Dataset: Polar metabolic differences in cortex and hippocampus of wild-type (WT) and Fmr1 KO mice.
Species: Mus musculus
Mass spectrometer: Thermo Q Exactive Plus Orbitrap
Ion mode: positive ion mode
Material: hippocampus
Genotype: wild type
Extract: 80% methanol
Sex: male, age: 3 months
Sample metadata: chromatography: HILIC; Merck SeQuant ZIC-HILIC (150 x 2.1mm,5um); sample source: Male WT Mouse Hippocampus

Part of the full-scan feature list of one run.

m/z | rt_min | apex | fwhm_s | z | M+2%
772.891 | 10.01 | 2.5e5 | 21 | - | -
813.200 | 10.01 | 2.2e5 | 11 | - | -
736.611 | 10.01 | 2.0e5 | 16 | - | -
702.583 | 10.04 | 4.5e5 | 16 | - | -
74.061 | 10.04 | 2.5e5 | 105 | - | -
104.141 | 10.04 | 2.2e5 | 21 | - | -
303.047 | 10.04 | 2.1e5 | 24 | - | -
198.097 | 10.04 | 1.8e5 | 16 | - | -
704.080 | 10.04 | 1.3e5 | 14 | - | -
827.756 | 10.06 | 5.2e5 | 14 | 3 | -
735.801 | 10.06 | 4.7e5 | 11 | - | -
702.493 | 10.06 | 3.7e5 | 6 | - | -
772.590 | 10.06 | 3.5e5 | 9 | - | -
654.061 | 10.06 | 2.7e5 | 21 | - | -
766.287 | 10.06 | 2.2e5 | 9 | - | -
422.036 | 10.08 | 7.3e5 | 21 | - | -
735.850 | 10.08 | 5.5e5 | 4 | - | -
584.089 | 10.08 | 4.4e5 | 21 | - | -
735.991 | 10.08 | 4.2e5 | 36 | - | -
735.944 | 10.08 | 3.4e5 | 26 | - | -
934.001 | 10.08 | 2.6e5 | 13 | - | -
122.071 | 10.08 | 2.1e5 | 33 | - | -
152.071 | 10.08 | 1.9e5 | 41 | - | -
618.199 | 10.08 | 1.5e5 | 13 | - | -
359.085 | 10.08 | 1.5e5 | 7 | - | -
176.038 | 10.08 | 1.4e5 | 11 | - | -
736.038 | 10.11 | 6.0e5 | 16 | - | -
265.111 | 10.11 | 4.0e5 | 37 | - | -
702.628 | 10.11 | 3.3e5 | 13 | - | -
736.231 | 10.11 | 2.4e5 | 23 | - | -
710.793 | 10.11 | 2.4e5 | 34 | - | -
706.226 | 10.11 | 1.6e5 | 17 | - | -
827.922 | 10.13 | 7.6e5 | 26 | 3 | -
106.111 | 10.13 | 4.8e5 | 21 | - | -
772.691 | 10.13 | 4.3e5 | 14 | - | -
122.081 | 10.13 | 2.3e5 | 131 | - | -
105.104 | 10.16 | 7.4e5 | 23 | - | -
828.423 | 10.16 | 6.5e5 | 40 | - | -
744.081 | 10.16 | 2.7e5 | 19 | - | -
993.503 | 10.16 | 2.6e5 | 23 | - | -
672.081 | 10.16 | 2.3e5 | 20 | - | -
735.753 | 10.16 | 2.0e5 | 13 | - | -
452.151 | 10.16 | 1.7e5 | 17 | - | -
200.201 | 10.16 | 1.4e5 | 80 | - | -
291.130 | 10.18 | 6.8e5 | 17 | - | -
772.843 | 10.18 | 3.7e5 | 16 | - | -
141.139 | 10.18 | 2.2e5 | 79 | - | -
124.059 | 10.18 | 2.0e5 | 156 | - | -
993.705 | 10.18 | 1.8e5 | 47 | - | -
89.079 | 10.18 | 1.5e5 | 140 | - | -
205.118 | 10.20 | 2.0e5 | 14 | - | -
194.085 | 10.20 | 1.9e5 | 125 | - | -
135.030 | 10.20 | 1.8e5 | 20 | - | -
706.079 | 10.20 | 1.7e5 | 9 | - | -
538.083 | 10.20 | 1.5e5 | 11 | - | -
702.538 | 10.23 | 4.4e5 | 31 | - | -
386.047 | 10.23 | 3.9e5 | 21 | - | -
442.042 | 10.23 | 1.6e5 | 17 | - | -
727.123 | 10.25 | 5.0e5 | 16 | 1 | -
114.111 | 10.25 | 1.6e5 | 62 | - | -
346.125 | 10.25 | 1.5e5 | 17 | - | -
633.175 | 10.25 | 1.1e5 | 16 | - | -
427.095 | 10.27 | 3.8e5 | 23 | - | -
668.155 | 10.27 | 3.5e5 | 21 | 1 | -
344.057 | 10.27 | 1.6e5 | 24 | - | -
150.065 | 10.27 | 1.3e5 | 16 | - | -
404.202 | 10.27 | 1.1e5 | 13 | - | -
269.077 | 10.30 | 4.9e5 | 26 | - | -
408.161 | 10.30 | 3.5e5 | 27 | - | -
736.135 | 10.30 | 2.5e5 | 10 | - | -
624.095 | 10.30 | 1.0e5 | 10 | - | -
305.080 | 10.32 | 2.1e5 | 23 | - | -
537.099 | 10.32 | 1.6e5 | 19 | - | -
225.016 | 10.32 | 1.3e5 | 16 | - | -
130.086 | 10.32 | 1.2e5 | 25 | - | -
195.076 | 10.32 | 1.2e5 | 11 | - | -
84.081 | 10.32 | 1.1e5 | 9 | - | -
185.056 | 10.32 | 1.1e5 | 10 | - | -
241.082 | 10.35 | 4.2e5 | 26 | - | -
933.663 | 10.35 | 2.7e5 | 14 | - | -
702.675 | 10.35 | 2.4e5 | 7 | - | -
127.039 | 10.35 | 2.3e5 | 19 | - | -
702.583 | 10.35 | 2.2e5 | 10 | - | -
129.055 | 10.35 | 1.4e5 | 71 | - | -
484.276 | 10.35 | 1.3e5 | 16 | - | -
207.005 | 10.35 | 1.1e5 | 11 | - | -
158.045 | 10.37 | 7.3e5 | 26 | - | -
102.055 | 10.37 | 7.0e5 | 30 | - | -
263.087 | 10.37 | 6.1e5 | 23 | - | -
243.074 | 10.37 | 4.2e5 | 22 | - | -
378.186 | 10.37 | 2.0e5 | 19 | - | -
136.039 | 10.37 | 1.6e5 | 24 | - | -
98.097 | 10.37 | 1.3e5 | 119 | - | -
128.071 | 10.37 | 1.2e5 | 27 | - | -
145.097 | 10.37 | 1.2e5 | 14 | - | -
245.077 | 10.39 | 1.8e5 | 21 | - | -
278.063 | 10.39 | 1.6e5 | 19 | - | -
404.025 | 10.39 | 1.4e5 | 16 | - | -
190.107 | 10.39 | 1.4e5 | 62 | - | -
622.070 | 10.39 | 1.3e5 | 16 | - | -
223.071 | 10.39 | 8.9e4 | 7 | - | -
187.000 | 10.42 | 7.4e5 | 22 | - | -
671.993 | 10.42 | 1.8e5 | 20 | - | -
102.128 | 10.42 | 1.2e5 | 78 | - | -
140.995 | 10.44 | 4.8e5 | 22 | - | -
932.886 | 10.44 | 1.6e5 | 12 | - | -
262.040 | 10.44 | 1.6e5 | 27 | - | -
747.590 | 10.44 | 1.4e5 | 19 | - | -
284.053 | 10.44 | 1.3e5 | 22 | - | -
746.098 | 10.47 | 2.3e5 | 19 | - | -
706.076 | 10.47 | 2.0e5 | 9 | - | -
673.133 | 10.47 | 1.6e5 | 16 | - | -
206.152 | 10.47 | 1.6e5 | 19 | - | -
150.027 | 10.47 | 8.5e4 | 20 | - | -
171.138 | 10.47 | 8.0e4 | 42 | - | -
208.982 | 10.49 | 2.0e5 | 12 | - | -
736.088 | 10.49 | 1.5e5 | 12 | - | -
210.197 | 10.49 | 1.0e5 | 46 | - | -
103.956 | 10.49 | 9.5e4 | 35 | - | -
182.165 | 10.49 | 8.5e4 | 19 | - | -
339.014 | 10.49 | 7.6e4 | 14 | - | -
283.019 | 10.51 | 3.1e5 | 23 | - | -
813.358 | 10.51 | 2.1e5 | 19 | - | -
262.139 | 10.51 | 1.9e5 | 16 | - | -
322.090 | 10.51 | 9.8e4 | 12 | - | -
119.090 | 10.54 | 3.3e5 | 160 | - | -
336.140 | 10.54 | 2.7e5 | 14 | - | -
291.082 | 10.54 | 2.5e5 | 16 | - | -
689.125 | 10.54 | 1.7e5 | 12 | - | -
884.844 | 10.54 | 9.2e4 | 7 | - | -
667.081 | 10.54 | 9.0e4 | 7 | - | -
672.832 | 10.56 | 1.5e5 | 29 | - | -
689.047 | 10.56 | 9.6e4 | 28 | - | -
214.099 | 10.56 | 7.7e4 | 20 | - | -
672.932 | 10.59 | 1.6e5 | 33 | - | -
290.146 | 10.59 | 1.5e5 | 14 | - | -
672.079 | 10.59 | 1.1e5 | 14 | - | -
116.107 | 10.59 | 8.7e4 | 45 | - | -
352.135 | 10.59 | 7.7e4 | 7 | - | -
212.085 | 10.59 | 7.2e4 | 31 | - | -
324.217 | 10.61 | 7.4e4 | 16 | - | -
159.113 | 10.63 | 2.6e5 | 188 | - | -
340.081 | 10.63 | 1.1e5 | 12 | - | -
269.211 | 10.63 | 8.0e4 | 61 | - | -
233.059 | 10.63 | 7.7e4 | 25 | - | -
884.577 | 10.66 | 1.6e5 | 16 | - | -
882.088 | 10.66 | 1.2e5 | 10 | - | -
234.077 | 10.66 | 9.2e4 | 12 | - | -
377.001 | 10.68 | 1.9e5 | 16 | - | -
301.152 | 10.68 | 1.7e5 | 19 | - | -
884.892 | 10.68 | 1.7e5 | 10 | - | -
129.102 | 10.68 | 1.3e5 | 56 | - | -
569.081 | 10.68 | 1.1e5 | 16 | - | -
400.077 | 10.68 | 1.0e5 | 15 | - | -
101.060 | 10.68 | 7.9e4 | 12 | - | -
87.092 | 10.71 | 3.6e5 | 147 | - | -
134.118 | 10.71 | 8.7e4 | 19 | - | -
813.307 | 10.71 | 8.6e4 | 6 | - | -
933.498 | 10.76 | 1.4e5 | 7 | - | -
702.631 | 10.76 | 1.4e5 | 15 | - | -
131.118 | 10.76 | 9.4e4 | 51 | - | -
657.148 | 10.76 | 7.9e4 | 19 | - | -
80.050 | 10.76 | 7.4e4 | 12 | - | -
308.082 | 10.78 | 4.5e5 | 20 | 2 | -
702.492 | 10.78 | 1.8e5 | 12 | - | -
225.131 | 10.78 | 1.6e5 | 68 | - | -
933.053 | 10.78 | 1.4e5 | 19 | - | -
76.076 | 10.78 | 9.9e4 | 29 | - | -
95.061 | 10.78 | 9.2e4 | 49 | - | -
96.045 | 10.78 | 7.4e4 | 28 | - | -
635.141 | 10.80 | 5.5e5 | 20 | 1 | -
484.116 | 10.80 | 2.8e5 | 20 | - | -
202.180 | 10.80 | 1.8e5 | 132 | - | -
736.087 | 10.80 | 1.6e5 | 13 | - | -
150.979 | 10.80 | 1.4e5 | 17 | - | -
259.092 | 10.80 | 1.3e5 | 17 | - | -
651.115 | 10.80 | 1.2e5 | 19 | - | -
689.123 | 10.80 | 9.0e4 | 6 | - | -
238.038 | 10.83 | 4.2e5 | 17 | - | -
669.078 | 10.83 | 1.7e5 | 23 | 1 | 56
355.074 | 10.83 | 1.0e5 | 19 | - | -
171.185 | 10.83 | 7.5e4 | 25 | - | -
215.154 | 10.85 | 6.0e5 | 6 | - | -
185.111 | 10.85 | 4.5e5 | 19 | - | -
168.990 | 10.85 | 2.0e5 | 19 | - | -
279.093 | 10.85 | 8.9e4 | 35 | - | -
310.096 | 10.85 | 8.9e4 | 36 | - | -
590.090 | 10.85 | 8.8e4 | 19 | - | -
741.076 | 10.85 | 8.0e4 | 19 | - | -
184.181 | 10.88 | 1.5e5 | 56 | - | -
772.793 | 10.88 | 1.1e5 | 22 | - | -
331.113 | 10.88 | 7.4e4 | 12 | - | -
95.086 | 10.88 | 6.4e4 | 13 | - | -
375.223 | 10.90 | 3.1e5 | 17 | - | -
90.092 | 10.90 | 2.5e5 | 136 | - | -
124.087 | 10.90 | 7.9e4 | 10 | - | -
428.275 | 10.90 | 6.9e4 | 7 | - | -
263.087 | 10.95 | 6.6e5 | 19 | 1 | -
188.116 | 10.95 | 4.7e5 | 16 | 2 | -
103.087 | 10.95 | 2.0e5 | 25 | - | -
